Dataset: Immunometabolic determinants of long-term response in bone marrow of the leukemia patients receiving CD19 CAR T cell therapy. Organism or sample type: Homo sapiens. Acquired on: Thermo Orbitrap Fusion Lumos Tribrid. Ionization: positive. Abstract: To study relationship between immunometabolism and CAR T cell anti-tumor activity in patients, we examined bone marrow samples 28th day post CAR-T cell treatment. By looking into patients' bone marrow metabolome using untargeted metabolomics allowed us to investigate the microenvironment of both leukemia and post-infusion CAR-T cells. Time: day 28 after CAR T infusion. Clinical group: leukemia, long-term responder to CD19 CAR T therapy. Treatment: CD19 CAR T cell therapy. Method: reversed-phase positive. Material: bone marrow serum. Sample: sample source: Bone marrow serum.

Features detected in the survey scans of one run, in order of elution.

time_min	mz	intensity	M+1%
9.68	579.0730	1.0e6	-
9.68	859.0902	8.2e5	-
9.68	680.8059	8.1e5	-
9.69	866.6318	1.6e6	-
9.69	559.9076	1.3e6	-
9.69	667.9669	8.8e5	-
9.69	558.0534	8.7e5	-
9.69	815.5656	8.5e5	-
9.70	587.4037	8.2e5	-
9.71	542.3244	4.3e6	30
9.71	549.8901	3.8e6	70
9.71	432.8166	2.7e6	-
9.71	677.9544	1.4e6	-
9.71	541.3764	1.4e6	54
9.71	837.0774	1.2e6	-
9.71	572.9058	1.1e6	-
9.71	443.8076	1.1e6	72
9.72	865.6288	4.5e6	-
9.72	534.7125	2.6e6	-
9.72	666.9633	2.2e6	80
9.72	641.7778	1.4e6	-
9.72	561.3823	1.4e6	-
9.72	700.4714	1.4e6	-
9.72	656.4470	1.3e6	-
9.72	535.0470	1.1e6	-
9.72	729.5018	9.0e5	107
9.73	527.8769	4.1e6	67
9.73	1098.7718	1.2e6	-
9.73	635.4348	1.2e6	-
9.73	519.3638	1.1e6	38
9.73	613.4525	1.0e6	-
9.74	770.5362	4.6e6	81
9.74	792.5491	3.7e6	80
9.74	199.1693	3.0e6	-
9.74	644.9504	2.5e6	38
9.74	597.7516	2.3e6	31
9.74	627.1023	2.1e6	84
9.74	814.5624	2.1e6	-
9.74	612.4230	2.0e6	-
9.74	678.4574	1.7e6	-
9.74	825.5547	1.1e6	-
9.74	440.3584	1.1e6	-
9.74	613.0960	9.4e5	-
9.74	705.1516	9.1e5	-
9.74	720.1607	8.7e5	-
9.74	371.2405	8.7e5	-
9.74	803.5727	8.2e5	-
9.75	534.3781	3.1e6	-
9.75	538.8677	2.5e6	56
9.75	520.0369	2.1e6	-
9.75	366.2849	1.4e6	-
9.75	675.8001	1.3e6	-
9.75	410.8035	1.2e6	35
9.75	419.3165	1.1e6	-
9.75	349.2585	1.0e6	-
9.75	614.4225	1.0e6	-
9.75	658.4493	8.3e5	-
9.76	518.3243	3.8e6	36
9.76	623.4385	2.3e6	-
9.76	1054.7454	2.0e6	54
9.76	655.9412	1.8e6	41
9.76	690.8105	1.5e6	-
9.76	636.4386	1.4e6	-
9.76	528.7024	1.0e6	-
9.77	645.4510	2.0e6	-
9.77	612.7613	1.9e6	-
9.77	634.4303	1.9e6	-
9.77	490.2802	1.3e6	-
9.77	514.0271	1.0e6	-
9.77	661.7932	8.4e5	-
9.78	505.8635	4.2e6	57
9.78	123.0804	2.9e6	-
9.78	478.2931	2.8e6	-
9.78	505.0271	1.7e6	59
9.78	517.3561	1.3e6	-
9.78	297.2428	1.2e6	-
9.78	279.2318	1.0e6	-
9.78	337.2737	8.4e5	-
9.79	1010.7191	3.3e6	60
9.79	622.9370	2.6e6	40
9.79	583.4105	2.1e6	-
9.79	598.0860	1.9e6	76
9.79	285.0946	1.6e6	-
9.79	728.9883	1.3e6	-
9.79	110.0200	1.3e6	-
9.79	520.3708	1.2e6	-
9.79	888.1107	9.6e5	-
9.79	577.4000	8.5e5	-
9.80	519.7025	2.1e6	24
9.80	676.1348	1.1e6	-
9.80	751.0013	8.4e5	79
9.81	749.0252	5.4e6	46
9.81	568.3996	2.4e6	-
9.81	516.8546	2.3e6	-
9.81	632.9552	1.7e6	-
9.81	866.0987	1.4e6	-
9.81	562.7254	9.4e5	-
9.81	700.1542	9.2e5	-
9.81	966.6931	4.9e6	59
9.81	200.2009	3.9e6	-
